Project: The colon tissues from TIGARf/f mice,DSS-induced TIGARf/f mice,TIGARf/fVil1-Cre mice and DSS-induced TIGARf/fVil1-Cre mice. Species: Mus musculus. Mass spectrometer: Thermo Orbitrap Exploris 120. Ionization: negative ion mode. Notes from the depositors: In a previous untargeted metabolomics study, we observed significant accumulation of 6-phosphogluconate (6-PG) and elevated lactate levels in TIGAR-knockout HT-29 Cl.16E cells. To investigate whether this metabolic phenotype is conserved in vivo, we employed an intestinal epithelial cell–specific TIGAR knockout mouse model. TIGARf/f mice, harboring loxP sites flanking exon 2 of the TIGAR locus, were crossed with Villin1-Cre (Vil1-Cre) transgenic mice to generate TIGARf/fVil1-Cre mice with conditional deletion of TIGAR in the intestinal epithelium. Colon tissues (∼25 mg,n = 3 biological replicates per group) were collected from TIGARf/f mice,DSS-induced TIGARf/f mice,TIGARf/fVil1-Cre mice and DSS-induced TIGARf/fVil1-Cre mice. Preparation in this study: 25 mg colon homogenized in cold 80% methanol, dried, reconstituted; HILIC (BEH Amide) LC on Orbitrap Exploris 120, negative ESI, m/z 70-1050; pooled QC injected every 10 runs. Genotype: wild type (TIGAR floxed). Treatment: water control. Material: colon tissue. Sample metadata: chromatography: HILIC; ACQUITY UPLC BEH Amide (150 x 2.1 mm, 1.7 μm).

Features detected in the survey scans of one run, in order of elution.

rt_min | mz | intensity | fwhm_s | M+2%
0.08 | 117.9287 | 6.3e5 | 3 | -
0.14 | 119.9470 | 3.7e5 | 6 | -
0.18 | 117.9287 | 6.0e5 | 3 | -
0.20 | 117.9287 | 6.3e5 | 2 | -
0.24 | 117.9287 | 6.1e5 | 2 | -
0.28 | 117.9287 | 6.1e5 | 4 | -
0.28 | 73.0295 | 3.1e5 | 28 | -
0.34 | 117.9287 | 5.9e5 | 1 | -
0.37 | 117.9287 | 6.0e5 | 3 | -
0.37 | 119.9470 | 3.6e5 | 9 | -
0.38 | 114.9341 | 2.8e5 | 12 | -
0.40 | 119.9470 | 3.4e5 | 2 | -
0.41 | 117.9287 | 5.7e5 | 1 | -
0.42 | 117.9287 | 6.2e5 | 1 | -
0.43 | 119.9470 | 3.4e5 | 1 | -
0.47 | 119.0170 | 4.3e5 | 12 | -
0.48 | 117.9287 | 5.8e5 | 2 | -
0.49 | 119.9470 | 3.4e5 | 3 | -
0.54 | 119.9470 | 3.4e5 | 2 | -
0.55 | 117.9287 | 6.1e5 | 5 | -
0.62 | 85.0043 | 9.4e5 | 1 | -
0.63 | 117.9287 | 6.0e5 | 3 | -
0.63 | 119.9470 | 3.3e5 | 4 | -
0.67 | 349.0222 | 8.1e5 | 1 | -
0.67 | 174.0077 | 7.2e5 | 1 | -
0.67 | 160.0103 | 6.7e5 | 2 | -
0.67 | 371.0042 | 1.6e5 | 1 | -
0.67 | 266.0220 | 1.3e5 | 2 | -
0.69 | 117.9287 | 5.9e5 | 3 | -
0.69 | 305.0332 | 4.5e5 | 1 | -
0.69 | 518.2559 | 2.0e5 | 1 | -
0.69 | 387.1556 | 1.8e5 | 1 | -
0.69 | 190.0160 | 1.2e5 | 1 | -
0.70 | 225.9829 | 8.5e5 | 1 | -
0.70 | 210.0057 | 5.9e5 | 1 | -
0.70 | 320.0439 | 5.0e5 | 1 | -
0.70 | 194.0108 | 4.7e5 | 2 | -
0.70 | 384.1820 | 2.0e5 | 1 | -
0.70 | 462.1934 | 1.3e5 | 1 | -
0.70 | 145.9996 | 3.8e5 | 2 | -
0.70 | 385.1666 | 1.4e5 | 1 | -
0.71 | 169.9996 | 3.2e5 | 1 | -
0.71 | 169.0156 | 3.2e5 | 2 | -
0.71 | 142.0047 | 2.2e5 | 1 | -
0.71 | 165.0204 | 2.2e5 | 3 | -
0.71 | 252.0164 | 1.3e5 | 1 | -
0.71 | 270.0419 | 1.2e5 | 1 | -
0.71 | 157.9996 | 2.4e5 | 1 | -
0.71 | 118.0047 | 1.6e5 | 1 | -
0.71 | 181.0288 | 1.4e5 | 1 | -
0.71 | 367.1910 | 1.2e5 | 1 | -
0.72 | 179.0237 | 6.1e5 | 2 | -
0.72 | 209.0236 | 2.0e5 | 1 | -
0.72 | 85.0043 | 8.4e5 | 1 | -
0.72 | 119.9470 | 3.6e5 | 4 | -
0.72 | 263.0323 | 1.7e5 | 2 | -
0.72 | 269.0581 | 1.6e5 | 1 | -
0.73 | 383.0100 | 3.8e5 | 2 | -
0.73 | 340.0041 | 2.2e5 | 2 | -
0.73 | 90.0098 | 1.9e5 | 2 | -
0.73 | 181.0155 | 1.5e5 | 3 | -
0.73 | 252.9925 | 1.2e5 | 1 | -
0.74 | 489.2592 | 6.1e5 | 2 | -
0.74 | 119.0170 | 4.2e5 | 19 | -
0.74 | 347.9939 | 1.8e5 | 2 | -
0.74 | 117.9287 | 5.9e5 | 2 | -
0.74 | 331.9996 | 2.6e5 | 1 | -
0.74 | 98.9491 | 1.8e5 | 2 | -
0.74 | 187.0261 | 1.5e5 | 2 | -
0.74 | 451.1791 | 1.3e5 | 1 | -
0.75 | 105.9895 | 2.5e5 | 1 | -
0.75 | 79.9574 | 2.0e5 | 2 | -
0.76 | 119.9470 | 3.4e5 | 8 | -
0.76 | 239.0673 | 1.9e5 | 2 | -
0.76 | 231.9921 | 1.9e5 | 3 | -
0.76 | 241.0491 | 1.2e5 | 1 | -
0.76 | 245.0317 | 1.3e5 | 1 | -
0.76 | 85.0043 | 8.5e5 | 3 | -
0.76 | 445.2991 | 1.4e5 | 2 | -
0.77 | 94.0047 | 1.7e5 | 1 | -
0.77 | 363.0173 | 1.4e5 | 1 | -
0.77 | 459.2905 | 1.2e5 | 2 | -
0.77 | 285.1166 | 2.2e5 | 1 | -
0.77 | 509.3302 | 1.9e5 | 1 | -
0.77 | 217.9765 | 1.3e5 | 1 | -
0.78 | 351.0377 | 2.8e5 | 1 | -
0.78 | 341.1787 | 1.7e5 | 2 | -
0.78 | 117.9287 | 5.7e5 | 2 | -
0.78 | 485.2818 | 1.6e5 | 2 | -
0.79 | 123.0088 | 1.7e5 | 2 | -
0.79 | 185.0104 | 1.7e5 | 3 | -
0.79 | 202.9656 | 1.7e5 | 2 | -
0.79 | 226.0371 | 1.2e5 | 1 | -
0.80 | 88.9703 | 9.7e5 | 2 | -
0.80 | 93.0094 | 3.3e5 | 2 | -
0.80 | 183.0128 | 2.2e5 | 2 | -
0.80 | 204.9811 | 2.5e5 | 2 | -
0.80 | 234.9833 | 1.2e5 | 1 | -
0.81 | 152.9764 | 1.3e5 | 2 | -
0.81 | 393.9870 | 7.4e5 | 2 | -
0.81 | 282.1348 | 2.5e5 | 1 | -
0.81 | 229.0539 | 1.6e5 | 1 | -
0.81 | 211.0361 | 1.5e5 | 2 | -
0.81 | 474.2853 | 1.3e5 | 1 | -
0.81 | 376.9969 | 1.3e5 | 1 | -
0.82 | 188.9863 | 5.3e5 | 1 | -
0.82 | 200.9863 | 2.1e5 | 2 | -
0.82 | 479.3540 | 1.3e5 | 2 | -
0.83 | 117.9287 | 5.5e5 | 2 | -
0.83 | 439.2856 | 1.6e5 | 5 | -
0.83 | 518.2677 | 1.3e5 | 2 | -
0.83 | 215.0020 | 5.9e5 | 2 | -
0.83 | 230.9968 | 4.3e5 | 2 | -
0.83 | 462.2046 | 2.2e5 | 2 | -
0.83 | 465.3398 | 1.7e5 | 2 | -
0.83 | 199.0071 | 1.4e5 | 1 | -
0.84 | 269.0453 | 5.0e5 | 1 | -
0.84 | 184.9842 | 1.7e5 | 1 | -
0.84 | 160.0152 | 1.4e5 | 2 | -
0.84 | 433.9798 | 1.3e5 | 1 | -
0.84 | 101.9833 | 1.3e5 | 2 | -
0.84 | 377.9920 | 6.6e5 | 2 | -
0.84 | 534.2624 | 3.2e5 | 2 | -
0.84 | 295.8386 | 2.7e5 | 2 | -
0.84 | 293.8407 | 1.5e5 | 1 | -
0.84 | 297.8367 | 1.4e5 | 2 | -
0.84 | 349.2412 | 1.3e5 | 2 | -
0.84 | 230.0129 | 1.2e5 | 1 | -
0.84 | 355.1908 | 6.4e5 | 2 | -
0.84 | 197.0204 | 5.3e5 | 2 | -
0.84 | 245.0125 | 4.6e5 | 1 | -
0.84 | 259.0283 | 1.4e5 | 2 | -
0.84 | 503.2294 | 1.3e5 | 1 | -
0.85 | 403.2128 | 1.7e5 | 1 | -
0.85 | 365.2360 | 2.3e5 | 1 | -
0.85 | 307.1948 | 1.2e5 | 1 | -
0.86 | 457.1846 | 2.2e5 | 1 | -
0.86 | 400.1429 | 1.3e5 | 1 | -
0.86 | 355.1578 | 8.1e5 | 2 | -
0.86 | 378.1560 | 6.2e5 | 2 | -
0.86 | 419.2082 | 2.3e5 | 1 | -
0.87 | 279.1635 | 5.7e5 | 2 | -
0.87 | 323.1897 | 2.8e5 | 1 | -
0.87 | 137.9668 | 1.4e5 | 1 | -
0.87 | 637.2887 | 6.3e5 | 1 | -
0.87 | 93.0345 | 2.4e5 | 1 | -
0.87 | 485.0683 | 2.1e5 | 2 | -
0.88 | 558.2597 | 7.0e5 | 2 | -
0.88 | 391.1764 | 4.4e5 | 2 | -
0.88 | 939.5918 | 3.8e5 | 1 | -
0.88 | 711.3146 | 3.5e5 | 1 | -
0.88 | 571.2597 | 3.0e5 | 2 | -
0.88 | 645.2846 | 2.5e5 | 2 | -
0.88 | 523.2630 | 2.3e5 | 2 | -
0.88 | 96.9585 | 2.2e5 | 1 | -
0.88 | 394.1508 | 1.7e5 | 2 | -
0.88 | 367.2302 | 1.7e5 | 4 | -
0.88 | 79.9563 | 1.4e5 | 2 | -
0.88 | 350.1248 | 8.2e5 | 2 | -
0.88 | 953.5965 | 7.0e5 | 1 | -
0.88 | 477.3044 | 6.9e5 | 1 | -
0.88 | 641.0901 | 5.0e5 | 2 | -
0.88 | 753.4413 | 4.8e5 | 1 | -
0.88 | 731.4603 | 4.4e5 | 1 | -
0.88 | 479.3197 | 4.3e5 | 2 | -
0.88 | 116.3274 | 4.0e5 | 2 | -
0.88 | 429.1534 | 3.1e5 | 1 | -
0.88 | 566.2564 | 2.2e5 | 2 | -
0.88 | 632.2849 | 2.0e5 | 1 | -
0.88 | 323.1067 | 1.9e5 | 1 | -
0.88 | 244.9652 | 1.9e5 | 3 | -
0.88 | 96.9604 | 1.8e5 | 2 | -
0.88 | 937.5792 | 1.8e5 | 1 | -
0.88 | 683.1009 | 1.6e5 | 2 | -
0.88 | 409.2622 | 1.2e5 | 1 | -
0.89 | 563.2809 | 6.4e5 | 2 | -
0.89 | 134.8947 | 4.1e5 | 3 | -
0.89 | 790.1639 | 4.1e5 | 1 | -
0.89 | 854.1775 | 3.8e5 | 1 | -
0.89 | 363.0172 | 3.1e5 | 2 | -
0.89 | 153.0194 | 2.6e5 | 1 | -
0.89 | 530.2922 | 2.5e5 | 1 | -
0.89 | 607.5788 | 2.4e5 | 2 | -
0.89 | 285.1345 | 2.2e5 | 1 | -
0.89 | 269.2123 | 2.1e5 | 2 | -
0.89 | 245.9026 | 1.9e5 | 2 | -
0.89 | 112.9225 | 1.5e5 | 2 | -
0.89 | 96.0203 | 1.3e5 | 10 | -
0.89 | 915.5985 | 9.7e5 | 2 | 15
0.89 | 723.1783 | 7.2e5 | 1 | -
0.89 | 224.0214 | 6.2e5 | 1 | -
0.89 | 726.1527 | 5.1e5 | 1 | -
0.89 | 787.1898 | 5.1e5 | 1 | -
0.89 | 253.0508 | 2.9e5 | 1 | -
0.89 | 851.2021 | 2.9e5 | 1 | -
0.90 | 659.1662 | 1.0e6 | 1 | -
0.90 | 662.1403 | 5.9e5 | 1 | -
0.90 | 461.2727 | 5.6e5 | 2 | -
0.90 | 646.3471 | 5.5e5 | 1 | -
0.90 | 367.2152 | 4.7e5 | 1 | -
0.90 | 346.1768 | 4.5e5 | 1 | -
0.90 | 635.2587 | 2.5e5 | 2 | -
0.90 | 677.4022 | 2.4e5 | 2 | -
0.90 | 313.0784 | 6.0e5 | 2 | -
0.90 | 297.0472 | 5.6e5 | 3 | -
0.90 | 563.9365 | 5.3e5 | 1 | -
0.90 | 597.8974 | 3.7e5 | 1 | -
0.90 | 554.3366 | 3.4e5 | 1 | -
0.90 | 558.9648 | 3.1e5 | 1 | -
0.90 | 599.8946 | 2.8e5 | 1 | -
0.90 | 580.9075 | 2.6e5 | 1 | -
0.90 | 565.9343 | 2.5e5 | 1 | -
0.90 | 703.5516 | 2.4e5 | 1 | -
0.90 | 527.3179 | 2.2e5 | 1 | -
0.90 | 594.9235 | 2.1e5 | 1 | -
0.90 | 569.4371 | 2.1e5 | 1 | -
0.91 | 531.1412 | 9.4e5 | 1 | -
0.91 | 535.9056 | 7.5e5 | 1 | -
0.91 | 472.9094 | 6.9e5 | 1 | -
0.91 | 438.9480 | 6.7e5 | 1 | -
0.91 | 498.9697 | 6.7e5 | 1 | -
0.91 | 580.3391 | 6.7e5 | 2 | -
0.91 | 496.9725 | 6.4e5 | 1 | -
0.91 | 436.9513 | 6.2e5 | 1 | -
0.91 | 470.9124 | 6.2e5 | 1 | -
0.91 | 501.9443 | 5.0e5 | 1 | -
0.91 | 547.9240 | 5.0e5 | 1 | -
0.91 | 549.9211 | 4.9e5 | 2 | -
0.91 | 678.2962 | 4.8e5 | 1 | -
0.91 | 532.9307 | 4.8e5 | 1 | -
0.91 | 499.9473 | 4.7e5 | 2 | -
0.91 | 530.9337 | 4.7e5 | 1 | -
0.91 | 510.9882 | 4.6e5 | 1 | -
0.91 | 463.0112 | 4.6e5 | 1 | -
0.91 | 546.9470 | 4.6e5 | 1 | -
0.91 | 435.2030 | 4.5e5 | 1 | -
0.91 | 583.8818 | 4.1e5 | 1 | -
0.91 | 513.9629 | 4.0e5 | 1 | -
0.91 | 465.0086 | 3.9e5 | 1 | -
0.91 | 474.9064 | 3.9e5 | 1 | -
0.91 | 544.9494 | 3.9e5 | 1 | -
0.91 | 698.2865 | 3.8e5 | 1 | -
0.91 | 486.9256 | 3.7e5 | 1 | -
0.91 | 551.9177 | 3.7e5 | 1 | -
0.91 | 515.9598 | 3.5e5 | 2 | -
0.91 | 512.9856 | 3.3e5 | 1 | -
0.91 | 275.0232 | 3.3e5 | 1 | -
0.91 | 534.9294 | 3.0e5 | 1 | -
0.91 | 585.8793 | 3.0e5 | 1 | -
0.91 | 480.9599 | 2.9e5 | 1 | -
0.91 | 468.9160 | 2.9e5 | 1 | -
0.91 | 494.9757 | 2.8e5 | 1 | -
0.91 | 452.9641 | 2.8e5 | 1 | -
0.91 | 500.9670 | 2.8e5 | 1 | -
0.91 | 503.9414 | 2.6e5 | 1 | -
0.91 | 548.9451 | 2.5e5 | 1 | -
0.91 | 504.8731 | 2.4e5 | 1 | -
0.91 | 520.8864 | 2.1e5 | 1 | -
0.91 | 566.8919 | 2.0e5 | 1 | -
0.91 | 497.9498 | 2.0e5 | 1 | -
0.91 | 542.9526 | 1.8e5 | 1 | -
0.91 | 517.9567 | 1.8e5 | 1 | -
0.91 | 210.9498 | 1.4e5 | 2 | -
0.91 | 422.9354 | 8.6e5 | 1 | -
0.91 | 458.8940 | 8.5e5 | 2 | -
0.91 | 424.9331 | 8.3e5 | 1 | -
0.91 | 410.9170 | 8.2e5 | 1 | -
0.91 | 395.2435 | 7.0e5 | 3 | -
0.91 | 456.8971 | 6.9e5 | 1 | -
0.91 | 444.8783 | 6.3e5 | 1 | -
0.91 | 482.9568 | 6.2e5 | 1 | -
0.91 | 484.9535 | 6.1e5 | 1 | -
0.91 | 460.8907 | 5.5e5 | 1 | -
0.91 | 521.8898 | 5.2e5 | 2 | -
0.91 | 487.9291 | 5.1e5 | 1 | -
0.91 | 485.9314 | 5.0e5 | 1 | -
0.91 | 468.9412 | 4.8e5 | 1 | -
0.91 | 426.9300 | 4.6e5 | 1 | -
0.91 | 533.9082 | 4.6e5 | 2 | -
0.91 | 537.9023 | 4.5e5 | 1 | -
0.91 | 519.8925 | 4.4e5 | 1 | -
0.91 | 446.8756 | 4.3e5 | 1 | -
0.91 | 420.9385 | 4.3e5 | 1 | -
0.91 | 448.9956 | 4.3e5 | 1 | -
0.91 | 523.8863 | 4.0e5 | 1 | -
0.91 | 434.9541 | 3.8e5 | 1 | -
0.91 | 440.9461 | 3.7e5 | 1 | -
0.91 | 518.9147 | 3.7e5 | 1 | -
0.91 | 569.8665 | 3.5e5 | 1 | -
0.91 | 475.3089 | 3.5e5 | 2 | -
0.91 | 516.9178 | 3.1e5 | 1 | -
0.91 | 461.0143 | 3.0e5 | 1 | -
0.91 | 505.8769 | 3.0e5 | 1 | -
0.91 | 454.8998 | 2.9e5 | 1 | -
0.91 | 489.9263 | 2.9e5 | 1 | -
0.91 | 450.9925 | 2.8e5 | 1 | -
0.91 | 567.8689 | 2.8e5 | 1 | -
0.91 | 388.9743 | 2.6e5 | 1 | -
0.91 | 555.8510 | 2.6e5 | 1 | -
0.91 | 596.3344 | 2.2e5 | 1 | -
0.91 | 520.9109 | 2.2e5 | 1 | -
0.91 | 531.9111 | 2.1e5 | 1 | -
0.91 | 539.8994 | 1.7e5 | 1 | -
0.91 | 121.0295 | 1.5e5 | 1 | -
0.92 | 408.9201 | 9.1e5 | 1 | -
0.92 | 442.8811 | 5.7e5 | 1 | -
0.92 | 394.9043 | 5.6e5 | 1 | -
0.92 | 159.0818 | 5.0e5 | 2 | -
0.92 | 412.9139 | 4.6e5 | 1 | -
0.92 | 761.4126 | 4.2e5 | 1 | -
0.92 | 224.0277 | 4.1e5 | 3 | -
0.92 | 233.1034 | 4.1e5 | 1 | -
0.92 | 473.9132 | 3.7e5 | 1 | -
0.92 | 434.9800 | 3.7e5 | 1 | -
0.92 | 470.9377 | 3.6e5 | 1 | -
0.92 | 338.2243 | 3.5e5 | 2 | -
0.92 | 406.9230 | 3.3e5 | 1 | -
0.92 | 719.3141 | 2.9e5 | 1 | -
0.92 | 358.9457 | 2.8e5 | 2 | -
0.92 | 459.8974 | 2.2e5 | 1 | -
0.92 | 472.9332 | 1.9e5 | 1 | -
0.92 | 307.1224 | 1.8e5 | 1 | -
0.92 | 114.9493 | 1.6e5 | 2 | -
0.92 | 341.1951 | 1.4e5 | 1 | -
0.92 | 577.2332 | 9.3e5 | 1 | -
0.92 | 159.0850 | 7.5e5 | 2 | -
0.92 | 705.3173 | 7.5e5 | 2 | -
0.92 | 708.2913 | 6.3e5 | 1 | -
0.92 | 553.2422 | 5.9e5 | 1 | -
0.92 | 407.2477 | 5.9e5 | 1 | -
0.92 | 225.0252 | 4.0e5 | 3 | -
0.92 | 231.9434 | 3.8e5 | 4 | -
0.93 | 163.1088 | 9.7e5 | 2 | -
0.93 | 431.2461 | 8.5e5 | 1 | -
0.93 | 84.8088 | 8.2e5 | 1 | -
0.93 | 179.1077 | 7.9e5 | 2 | -
0.93 | 449.2025 | 6.0e5 | 1 | -
0.93 | 120.0316 | 5.4e5 | 123 | -
0.93 | 424.2101 | 5.3e5 | 2 | -
0.93 | 457.2625 | 5.0e5 | 1 | -
0.93 | 162.9824 | 4.9e5 | 1 | -
0.93 | 555.2417 | 3.1e5 | 1 | -
0.93 | 110.8125 | 7.8e5 | 1 | -
0.93 | 483.2197 | 7.6e5 | 2 | -
0.93 | 119.9938 | 6.8e5 | 5 | -
0.93 | 559.1889 | 4.6e5 | 1 | -
0.93 | 560.1872 | 4.6e5 | 1 | -
0.93 | 787.3772 | 3.9e5 | 3 | -
0.93 | 114.9341 | 3.7e5 | 53 | -
0.93 | 84.0090 | 3.7e5 | 5 | -
0.93 | 847.4708 | 3.0e5 | 1 | -
0.93 | 125.0608 | 5.0e5 | 2 | -
0.93 | 623.2258 | 4.7e5 | 1 | -
0.93 | 376.2343 | 4.3e5 | 1 | -
0.93 | 465.2295 | 4.2e5 | 2 | -
0.93 | 543.1732 | 3.9e5 | 2 | -
0.93 | 834.5062 | 3.6e5 | 1 | -
0.93 | 411.2421 | 3.3e5 | 1 | -
0.93 | 369.2056 | 2.9e5 | 2 | -
0.94 | 219.1754 | 7.8e5 | 2 | -
0.94 | 149.0096 | 3.8e5 | 2 | -
0.94 | 289.1811 | 3.0e5 | 2 | -
0.94 | 457.1882 | 8.6e5 | 1 | -
0.94 | 402.2318 | 7.6e5 | 1 | -
0.94 | 413.1581 | 6.8e5 | 1 | -
0.94 | 182.0095 | 6.4e5 | 3 | -
0.94 | 401.2002 | 6.2e5 | 1 | -
0.94 | 546.2202 | 3.8e5 | 2 | -
0.94 | 868.5102 | 3.5e5 | 2 | -
0.94 | 653.4058 | 2.4e5 | 1 | -
0.95 | 495.1726 | 5.7e5 | 1 | -
0.95 | 335.1536 | 4.8e5 | 1 | -
0.95 | 87.3904 | 3.3e5 | 2 | -
0.95 | 283.1704 | 9.9e5 | 1 | -
0.95 | 297.0472 | 9.7e5 | 1 | -
0.95 | 519.2448 | 8.8e5 | 1 | -
0.95 | 373.0443 | 5.0e5 | 2 | -
0.95 | 124.9993 | 4.6e5 | 1 | -
0.95 | 827.1833 | 4.5e5 | 1 | -
0.95 | 209.0203 | 4.5e5 | 2 | -
0.95 | 699.2829 | 3.6e5 | 1 | -
0.95 | 279.1270 | 3.2e5 | 2 | -
0.95 | 784.4921 | 3.1e5 | 2 | -
0.95 | 377.2173 | 3.1e5 | 1 | -
0.95 | 171.8853 | 2.3e5 | 1 | -
0.95 | 822.6014 | 2.2e5 | 1 | -
0.96 | 498.3548 | 8.6e5 | 3 | -
0.96 | 794.5703 | 6.7e5 | 2 | -
0.96 | 457.2263 | 6.1e5 | 1 | -
0.96 | 277.1660 | 5.7e5 | 1 | -
0.96 | 760.4918 | 5.7e5 | 3 | -
0.96 | 353.2132 | 5.7e5 | 5 | -
0.96 | 475.2615 | 4.5e5 | 1 | -
0.96 | 154.9474 | 3.8e5 | 1 | -
0.96 | 796.5854 | 3.8e5 | 1 | -
0.96 | 84.7238 | 3.0e5 | 1 | -
0.96 | 358.9459 | 2.6e5 | 3 | -
0.96 | 192.8562 | 1.9e5 | 1 | -
0.96 | 611.0958 | 7.9e5 | 1 | -
0.96 | 424.1775 | 6.4e5 | 2 | -
